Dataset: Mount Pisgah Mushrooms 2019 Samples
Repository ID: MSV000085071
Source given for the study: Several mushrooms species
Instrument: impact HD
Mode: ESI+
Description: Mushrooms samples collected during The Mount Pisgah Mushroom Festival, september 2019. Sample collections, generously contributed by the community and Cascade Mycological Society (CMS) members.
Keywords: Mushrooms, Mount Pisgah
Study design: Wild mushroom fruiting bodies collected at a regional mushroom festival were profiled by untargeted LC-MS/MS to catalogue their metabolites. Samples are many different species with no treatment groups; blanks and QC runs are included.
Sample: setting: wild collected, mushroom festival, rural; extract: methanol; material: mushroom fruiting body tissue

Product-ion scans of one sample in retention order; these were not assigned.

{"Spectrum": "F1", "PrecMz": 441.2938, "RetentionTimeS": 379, "mz": [139.0159, 181.0294, 165.0345, 123.0932, 163.1264, 205.0680, 133.0766, 247.1179, 179.0493, 399.2803, 95.0569, 107.0579, 191.1620, 153.0338, 109.0746, 177.0351, 119.0605, 135.0906, 282.2666, 140.0189, 203.1579, 300.2764], "rel": [100, 17, 12, 12, 11, 11, 10, 9, 9, 8, 8, 7, 7, 7, 6, 6, 6, 6, 5, 5, 5, 5]}

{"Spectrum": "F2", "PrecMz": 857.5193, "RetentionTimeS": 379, "mz": [283.0059, 857.5176, 575.5016, 576.5057, 597.4941, 284.0089, 577.5076, 598.4898], "rel": [100, 26, 22, 10, 6, 6, 5, 4]}

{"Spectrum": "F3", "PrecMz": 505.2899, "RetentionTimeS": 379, "mz": [505.2888, 249.0274, 503.2908, 503.3594, 175.0119, 215.0227, 323.1781, 365.0956, 419.2019, 502.3478], "rel": [100, 9, 8, 6, 6, 6, 6, 6, 5, 5]}

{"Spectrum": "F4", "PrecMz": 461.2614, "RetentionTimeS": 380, "mz": [158.9837, 139.0154, 419.2541, 86.0674, 340.2821, 95.0565, 299.0483, 459.2348, 339.2802, 325.2408, 420.2581, 159.9872], "rel": [100, 12, 12, 11, 7, 6, 6, 6, 5, 5, 5, 5]}

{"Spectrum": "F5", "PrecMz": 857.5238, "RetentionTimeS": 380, "mz": [283.0061, 857.5173, 575.4998, 576.5037, 284.0114, 597.4841, 285.0116, 598.4913], "rel": [100, 27, 13, 8, 8, 6, 3, 3]}

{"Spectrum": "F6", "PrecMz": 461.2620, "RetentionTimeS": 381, "mz": [158.9836, 419.2511, 461.2567, 420.2521, 159.9876, 283.2311, 95.0568, 405.2023, 207.0833], "rel": [100, 19, 8, 7, 6, 4, 4, 3, 3]}

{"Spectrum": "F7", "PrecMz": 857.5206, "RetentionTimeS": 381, "mz": [283.0060, 575.5027, 857.5204, 576.5042, 597.4864, 577.5114, 285.0120, 284.0126], "rel": [100, 24, 24, 8, 5, 4, 3, 3]}

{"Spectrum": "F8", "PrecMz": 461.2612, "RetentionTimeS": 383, "mz": [158.9835, 419.2482, 461.2602, 159.9873, 420.2502, 459.2408, 119.0617, 176.9953, 458.2955, 339.2785], "rel": [100, 21, 10, 9, 9, 4, 4, 4, 3, 3]}

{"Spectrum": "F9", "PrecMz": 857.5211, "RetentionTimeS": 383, "mz": [283.0065, 857.5182, 575.5015, 597.4882, 284.0083, 576.5033, 264.9937, 577.5096, 184.0548], "rel": [100, 25, 18, 8, 8, 5, 3, 3, 3]}

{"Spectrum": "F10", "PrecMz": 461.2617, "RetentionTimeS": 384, "mz": [158.9838, 419.2506, 461.2587, 420.2513, 283.2268, 159.9868, 160.9898, 458.2312, 133.0784, 134.9819], "rel": [100, 22, 13, 8, 6, 6, 6, 3, 3, 3]}

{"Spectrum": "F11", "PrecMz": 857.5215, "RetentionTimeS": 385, "mz": [283.0063, 857.5192, 575.5038, 576.5024, 284.0126, 597.4852], "rel": [100, 23, 15, 7, 6, 5]}

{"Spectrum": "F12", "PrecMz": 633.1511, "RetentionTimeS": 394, "mz": [633.1503, 357.0574, 358.0627, 631.5005, 631.4545, 299.0486, 356.0580, 355.0590, 300.0460], "rel": [100, 5, 2, 2, 2, 2, 2, 2, 1]}

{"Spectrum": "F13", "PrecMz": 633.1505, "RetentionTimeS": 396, "mz": [633.1483, 184.8710, 631.4482, 631.4045, 315.1849, 161.1129, 357.0560, 356.0594, 533.4189], "rel": [100, 9, 8, 6, 6, 5, 5, 5, 4]}

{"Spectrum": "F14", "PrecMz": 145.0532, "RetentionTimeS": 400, "mz": [128.0254, 145.0523, 129.0208, 95.0255], "rel": [100, 24, 16, 5]}

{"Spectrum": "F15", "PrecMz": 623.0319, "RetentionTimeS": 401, "mz": [623.0306, 540.0028, 477.9851, 558.0150, 475.9914, 393.9643, 455.9811, 413.9719, 331.9434, 415.9654, 541.0058, 351.9513, 457.9799, 291.9260, 289.9297, 353.9466, 478.9837, 311.9357, 290.9146], "rel": [100, 94, 40, 34, 20, 20, 19, 17, 15, 13, 12, 8, 6, 6, 6, 5, 5, 4, 4]}

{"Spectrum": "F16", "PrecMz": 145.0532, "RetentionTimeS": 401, "mz": [128.0247, 145.0526, 129.0229, 82.0389], "rel": [100, 21, 20, 5]}

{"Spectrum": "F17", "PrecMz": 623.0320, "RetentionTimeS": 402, "mz": [623.0322, 540.0043, 477.9853, 558.0141, 393.9645, 475.9893, 413.9701, 455.9832, 415.9662, 541.0092, 331.9423, 351.9511, 289.9302, 457.9751, 311.9377, 353.9479, 478.9838, 269.9232, 559.0186, 395.9594], "rel": [100, 90, 41, 27, 23, 20, 17, 15, 11, 11, 9, 7, 6, 6, 5, 5, 5, 5, 4, 4]}

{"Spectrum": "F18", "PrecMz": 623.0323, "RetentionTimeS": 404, "mz": [623.0314, 540.0054, 477.9849, 558.0149, 455.9811, 393.9637, 475.9901, 413.9688, 415.9666, 331.9411, 541.0085, 351.9479, 289.9311, 353.9458, 269.9241, 457.9777, 291.9291, 274.9187, 125.9666], "rel": [100, 90, 36, 33, 21, 19, 18, 11, 11, 10, 8, 8, 7, 5, 5, 5, 5, 4, 4]}

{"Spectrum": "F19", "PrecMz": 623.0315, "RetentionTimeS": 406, "mz": [623.0321, 540.0035, 477.9851, 558.0147, 393.9617, 475.9899, 455.9823, 415.9659, 413.9687, 541.0066, 331.9427, 351.9537, 457.9797, 269.9208, 333.9387, 289.9307, 309.9412], "rel": [100, 93, 34, 33, 21, 19, 15, 12, 12, 11, 9, 7, 5, 5, 4, 4, 4]}

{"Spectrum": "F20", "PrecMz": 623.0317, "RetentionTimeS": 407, "mz": [623.0310, 540.0037, 477.9849, 558.0150, 393.9638, 475.9894, 455.9821, 413.9711, 415.9651, 331.9430, 541.0074, 351.9493, 289.9306, 457.9771, 559.0193], "rel": [100, 85, 32, 25, 18, 17, 13, 13, 11, 9, 8, 7, 5, 5, 4]}

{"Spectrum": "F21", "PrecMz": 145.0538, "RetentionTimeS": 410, "mz": [128.0246, 129.0249, 145.0541, 131.9400, 62.8937, 130.0162, 105.0173, 121.9410], "rel": [100, 16, 10, 6, 6, 5, 4, 4]}

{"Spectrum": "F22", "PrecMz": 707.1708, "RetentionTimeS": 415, "mz": [707.1697, 357.0607, 361.0203, 86.0682, 284.9950, 299.0477, 705.5137, 360.0151, 356.0609, 431.0792, 83.0581, 224.0461, 225.0397, 341.0074, 109.0747, 301.0560, 355.0594, 495.2708, 564.5135, 267.1086, 223.0469, 204.0479], "rel": [100, 3, 3, 2, 2, 2, 2, 2, 1, 1, 1, 1, 1, 1, 1, 1, 1, 1, 1, 1, 1, 1]}

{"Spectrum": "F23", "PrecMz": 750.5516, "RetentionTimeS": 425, "mz": [750.5522, 496.3195], "rel": [100, 1]}

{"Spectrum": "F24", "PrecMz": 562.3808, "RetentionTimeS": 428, "mz": [86.0676, 559.5179, 282.2650, 560.5209, 310.2979, 559.3759, 499.2733, 559.4529, 176.0491, 105.0424, 365.0988, 87.0694, 500.2688], "rel": [100, 36, 17, 16, 10, 5, 4, 4, 4, 4, 4, 3, 3]}

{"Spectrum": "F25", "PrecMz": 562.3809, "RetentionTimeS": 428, "mz": [86.0676, 310.2990, 559.5190, 87.0710, 282.2656, 560.5190], "rel": [100, 11, 11, 11, 8, 7]}

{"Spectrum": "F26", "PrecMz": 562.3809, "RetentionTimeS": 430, "mz": [86.0677, 559.5115, 282.2676, 310.2961, 560.5215, 281.2841, 559.3766, 327.3303, 299.2956, 176.0432, 309.3161, 311.3024, 184.8730, 559.4280, 192.9915, 283.2759, 499.2776, 560.3892], "rel": [100, 62, 58, 40, 37, 15, 14, 13, 11, 11, 10, 9, 8, 7, 7, 7, 5, 5]}

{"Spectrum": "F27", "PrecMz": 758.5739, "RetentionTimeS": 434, "mz": [184.0544, 575.5005, 576.5037, 758.5698, 599.5046, 185.0574, 124.9761], "rel": [100, 24, 12, 8, 8, 7, 3]}

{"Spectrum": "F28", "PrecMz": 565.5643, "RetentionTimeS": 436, "mz": [282.2657, 310.2991, 311.3036, 299.2938, 327.3268, 283.2719, 281.2807, 309.3146, 86.0676, 565.5643, 328.3333, 300.2948], "rel": [100, 74, 26, 21, 20, 18, 16, 12, 7, 6, 5, 3]}

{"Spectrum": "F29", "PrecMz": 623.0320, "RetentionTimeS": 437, "mz": [623.0316, 540.0042, 477.9844, 558.0139, 393.9634, 475.9889, 415.9666, 455.9826, 413.9682, 541.0073, 331.9440, 289.9321, 478.9813, 457.9756, 395.9605, 333.9416], "rel": [100, 94, 33, 26, 24, 21, 13, 11, 10, 9, 9, 7, 5, 5, 5, 4]}

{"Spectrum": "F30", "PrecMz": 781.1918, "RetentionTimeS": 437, "mz": [781.1910, 184.0543, 207.9807, 597.4830, 146.9605, 357.0559, 355.0595, 575.5012, 576.5074, 598.4863, 721.4853, 722.4875, 372.0949, 185.0584, 599.5114, 361.0146, 356.0731, 286.9940, 224.0491, 223.0477, 359.0161, 777.5742], "rel": [100, 45, 15, 9, 8, 7, 6, 5, 5, 4, 4, 3, 3, 3, 3, 3, 2, 2, 2, 2, 2, 2]}

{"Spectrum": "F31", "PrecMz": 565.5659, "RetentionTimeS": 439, "mz": [282.2667, 310.2997, 299.2927, 283.2693, 311.3029, 327.3256, 281.2820, 309.3164, 565.5646, 300.2943, 328.3272, 86.0683], "rel": [100, 82, 28, 22, 21, 20, 20, 13, 11, 7, 6, 3]}

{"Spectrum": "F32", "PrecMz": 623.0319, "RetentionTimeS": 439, "mz": [623.0318, 540.0029, 477.9844, 558.0139, 475.9897, 455.9821, 393.9626, 415.9650, 413.9713, 331.9433, 541.0040, 351.9500, 457.9812, 289.9323, 282.2677, 125.9669, 310.2958], "rel": [100, 79, 30, 26, 19, 15, 14, 11, 10, 9, 8, 7, 7, 6, 4, 4, 4]}

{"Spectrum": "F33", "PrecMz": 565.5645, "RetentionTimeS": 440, "mz": [282.2664, 310.2998, 327.3256, 311.3023, 283.2696, 299.2937, 281.2820, 309.3142, 565.5607, 328.3302, 300.2949, 86.0677], "rel": [100, 93, 24, 23, 21, 19, 16, 14, 9, 7, 5, 3]}

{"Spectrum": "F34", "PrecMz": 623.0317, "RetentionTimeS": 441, "mz": [623.0310, 540.0049, 477.9865, 558.0168, 455.9845, 475.9888, 413.9676, 415.9683, 393.9612, 331.9443, 541.0042, 351.9513, 282.2693, 310.3005, 353.9440, 125.9678, 395.9615], "rel": [100, 86, 30, 29, 16, 15, 15, 11, 11, 10, 9, 6, 5, 5, 4, 4, 4]}

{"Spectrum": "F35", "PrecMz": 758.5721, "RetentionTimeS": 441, "mz": [184.0539, 575.5001, 185.0563, 758.5767, 599.4993, 576.5034], "rel": [100, 14, 11, 6, 5, 4]}

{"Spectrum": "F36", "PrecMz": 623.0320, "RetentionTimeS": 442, "mz": [623.0308, 540.0038, 477.9839, 558.0179, 475.9936, 455.9832, 393.9632, 541.0092, 331.9436, 413.9702, 415.9640, 559.0175, 289.9308, 282.2693, 478.9837, 291.9241, 309.9409, 351.9545], "rel": [100, 76, 25, 23, 16, 13, 12, 8, 7, 7, 6, 5, 5, 4, 4, 4, 4, 4]}

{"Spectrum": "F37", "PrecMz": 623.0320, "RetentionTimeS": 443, "mz": [623.0306, 540.0031, 477.9866, 558.0121, 393.9624, 475.9864, 455.9828, 541.0056, 415.9664, 289.9327, 331.9446, 413.9684, 351.9475, 310.2995, 478.9871, 269.9247, 290.9159], "rel": [100, 81, 31, 26, 15, 14, 13, 11, 10, 7, 6, 6, 6, 4, 4, 4, 4]}

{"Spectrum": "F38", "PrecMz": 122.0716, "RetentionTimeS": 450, "mz": [105.0434, 77.0090, 103.0272, 105.0198, 79.0238, 95.0204, 106.0489, 106.0229], "rel": [100, 51, 38, 27, 15, 11, 7, 5]}

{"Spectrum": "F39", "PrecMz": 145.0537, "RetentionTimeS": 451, "mz": [128.0244, 145.0526, 129.0229, 62.8969, 121.9408, 130.0326, 123.9401], "rel": [100, 22, 18, 9, 8, 4, 4]}

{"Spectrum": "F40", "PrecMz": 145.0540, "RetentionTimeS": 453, "mz": [128.0252, 145.0547, 129.0225, 121.9402, 62.8962, 131.9393, 64.8951, 101.0124, 133.9377], "rel": [100, 31, 22, 12, 8, 6, 4, 4, 4]}

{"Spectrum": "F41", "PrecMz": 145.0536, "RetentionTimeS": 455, "mz": [128.0254, 145.0520, 129.0241, 62.8991, 121.9418, 64.8956, 105.0192, 103.9283, 131.9389, 98.0692], "rel": [100, 22, 16, 9, 6, 4, 4, 3, 3, 3]}

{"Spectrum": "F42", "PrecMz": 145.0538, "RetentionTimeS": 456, "mz": [128.0251, 145.0540, 129.0211, 62.8971, 121.9398, 64.8952, 77.0075, 105.0169, 131.9372, 103.9287, 75.9966, 119.0244, 57.9031], "rel": [100, 30, 18, 13, 9, 7, 5, 4, 4, 4, 4, 4, 3]}

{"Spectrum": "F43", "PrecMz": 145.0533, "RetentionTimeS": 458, "mz": [128.0253, 145.0540, 129.0244, 62.8973, 121.9431, 131.9386, 130.0161, 101.0131], "rel": [100, 28, 22, 17, 15, 12, 5, 5]}

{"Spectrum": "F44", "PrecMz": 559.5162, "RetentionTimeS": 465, "mz": [559.5154, 557.4396, 176.0461, 184.9578, 162.0292, 176.0106, 123.0187, 86.0672, 132.9632, 192.9897, 173.0003, 437.2072], "rel": [100, 17, 8, 7, 6, 6, 6, 5, 5, 5, 4, 4]}

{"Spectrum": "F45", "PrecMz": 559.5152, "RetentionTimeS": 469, "mz": [559.5143, 557.4442, 86.0673, 176.0464, 146.8902, 184.8688, 137.0339, 107.9390, 184.9658, 172.0128], "rel": [100, 22, 17, 8, 7, 5, 5, 4, 4, 4]}

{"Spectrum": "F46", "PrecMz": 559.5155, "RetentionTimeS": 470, "mz": [559.5157, 557.4249, 184.9601, 557.3734, 341.1982, 86.0680, 160.0139, 224.0436, 338.0168], "rel": [100, 16, 9, 5, 5, 5, 4, 4, 4]}

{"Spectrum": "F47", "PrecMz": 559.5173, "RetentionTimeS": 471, "mz": [559.5141, 86.0670, 557.4370, 236.9818, 252.9529, 557.3931, 133.9960, 184.9613, 190.0263, 175.0152, 184.8669, 185.9654, 349.0108], "rel": [100, 18, 17, 8, 8, 6, 5, 5, 5, 5, 5, 5, 5]}

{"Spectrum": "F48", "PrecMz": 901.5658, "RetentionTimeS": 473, "mz": [901.5657, 176.0427, 278.0577, 184.9603, 175.0410, 205.0524, 329.0912], "rel": [100, 3, 2, 2, 2, 2, 2]}

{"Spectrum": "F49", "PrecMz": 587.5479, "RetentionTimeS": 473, "mz": [587.5504, 437.1879, 80.9181, 195.0794, 198.9744, 176.0418, 585.4244, 162.0340, 365.1019], "rel": [100, 5, 4, 4, 4, 4, 3, 3, 3]}

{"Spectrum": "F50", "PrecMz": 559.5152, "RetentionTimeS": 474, "mz": [559.5139, 86.0690, 557.4408, 176.0469, 184.8708, 162.0321, 184.9650, 89.0317, 172.0182, 185.9609], "rel": [100, 14, 13, 9, 7, 6, 5, 5, 4, 4]}

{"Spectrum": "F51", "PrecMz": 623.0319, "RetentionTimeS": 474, "mz": [623.0320, 540.0038, 477.9879, 558.0140, 455.9856, 415.9648, 393.9620, 475.9901, 413.9689, 541.0063, 331.9432, 329.9529, 373.9582, 353.9456, 559.0118, 395.9593, 309.9398, 291.9262, 478.9724, 246.9680, 457.9784, 292.9110], "rel": [100, 93, 37, 35, 19, 18, 18, 14, 10, 10, 9, 6, 6, 6, 6, 6, 5, 5, 5, 4, 4, 4]}

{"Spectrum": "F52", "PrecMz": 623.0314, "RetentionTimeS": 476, "mz": [623.0296, 540.0020, 477.9867, 393.9641, 558.0139, 455.9820, 475.9873, 541.0079, 415.9631, 176.0448, 413.9693, 351.9511, 291.9332, 331.9449, 602.0202, 274.9213, 184.9563, 619.4439, 373.9556, 247.9175, 354.9312, 621.3601], "rel": [100, 97, 33, 25, 24, 19, 18, 14, 13, 12, 10, 8, 8, 6, 5, 5, 5, 5, 4, 4, 4, 4]}

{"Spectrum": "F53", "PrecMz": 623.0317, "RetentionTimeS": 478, "mz": [623.0291, 540.0034, 477.9849, 475.9880, 558.0140, 415.9676, 455.9824, 541.0062, 351.9478, 413.9686, 331.9426, 393.9615, 353.9457, 559.0255, 457.9806, 309.9421, 619.4418, 167.9838, 289.9366, 86.0669, 621.3074, 184.9615], "rel": [100, 86, 30, 17, 17, 16, 14, 12, 10, 10, 10, 8, 7, 6, 5, 5, 4, 4, 4, 4, 4, 4]}

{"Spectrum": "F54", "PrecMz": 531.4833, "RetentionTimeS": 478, "mz": [531.4828, 184.9605, 365.1021, 529.4091, 341.1967, 529.3701, 184.8677, 162.0310, 472.0652, 379.7726], "rel": [100, 11, 8, 5, 5, 5, 4, 3, 3, 3]}

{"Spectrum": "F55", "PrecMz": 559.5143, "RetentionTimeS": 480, "mz": [559.5156, 557.4426, 162.0312, 86.0672, 192.9884, 557.3743, 185.9630], "rel": [100, 9, 9, 8, 6, 5, 3]}

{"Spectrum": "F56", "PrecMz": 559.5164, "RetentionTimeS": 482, "mz": [559.5153, 557.4378, 86.0674, 184.9574, 557.3639, 192.9896, 176.0532, 167.9813, 223.0793, 184.8694, 266.2692], "rel": [100, 9, 6, 6, 5, 4, 3, 3, 3, 3, 3]}

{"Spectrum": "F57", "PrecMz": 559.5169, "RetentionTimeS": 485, "mz": [559.5153, 557.4296, 176.0456, 184.9594, 86.0677, 346.9628, 242.9248, 197.0593, 557.5106, 205.0296, 235.1240, 244.9185], "rel": [100, 9, 7, 7, 4, 4, 4, 4, 4, 4, 3, 3]}

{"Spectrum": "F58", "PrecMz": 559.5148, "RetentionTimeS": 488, "mz": [559.5154, 557.4357, 184.9590, 86.0666, 176.0446, 192.9889, 365.0945, 179.1242, 184.8681, 557.2867, 204.0428], "rel": [100, 17, 8, 8, 5, 5, 4, 3, 3, 3, 3]}

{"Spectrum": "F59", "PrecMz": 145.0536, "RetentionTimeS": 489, "mz": [128.0259, 62.8974, 145.0534, 129.0212, 121.9414, 64.8966, 131.9434, 98.0719, 86.0687, 74.9847], "rel": [100, 31, 28, 26, 22, 7, 5, 5, 5, 4]}

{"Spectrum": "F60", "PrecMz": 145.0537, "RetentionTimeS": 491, "mz": [128.0247, 145.0528, 62.8975, 121.9408, 129.0232, 64.8952, 101.0142, 131.9348, 123.9396, 105.0193, 116.9455, 103.9284, 86.0683], "rel": [100, 38, 34, 29, 15, 13, 12, 9, 8, 7, 6, 5, 5]}

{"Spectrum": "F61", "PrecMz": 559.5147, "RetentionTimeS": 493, "mz": [559.5143, 184.9603, 557.4349, 86.0691, 176.0440, 162.0267, 557.5002, 365.1775, 132.9651, 182.9426, 133.9945, 557.3918], "rel": [100, 14, 11, 9, 8, 8, 5, 4, 4, 4, 4, 3]}

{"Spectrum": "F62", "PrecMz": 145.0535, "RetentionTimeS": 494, "mz": [128.0253, 129.0228, 145.0555, 62.8981, 121.9409, 64.8962, 101.0109, 123.9423, 131.9381, 103.9263, 91.0275], "rel": [100, 19, 11, 11, 9, 9, 6, 5, 5, 4, 4]}

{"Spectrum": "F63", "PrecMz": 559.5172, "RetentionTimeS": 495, "mz": [559.5156, 557.4366, 176.0484, 162.0285, 184.9604, 557.4841, 184.8731, 365.2288, 557.3458, 295.9995, 255.1120], "rel": [100, 15, 8, 7, 6, 5, 5, 4, 4, 3, 3]}
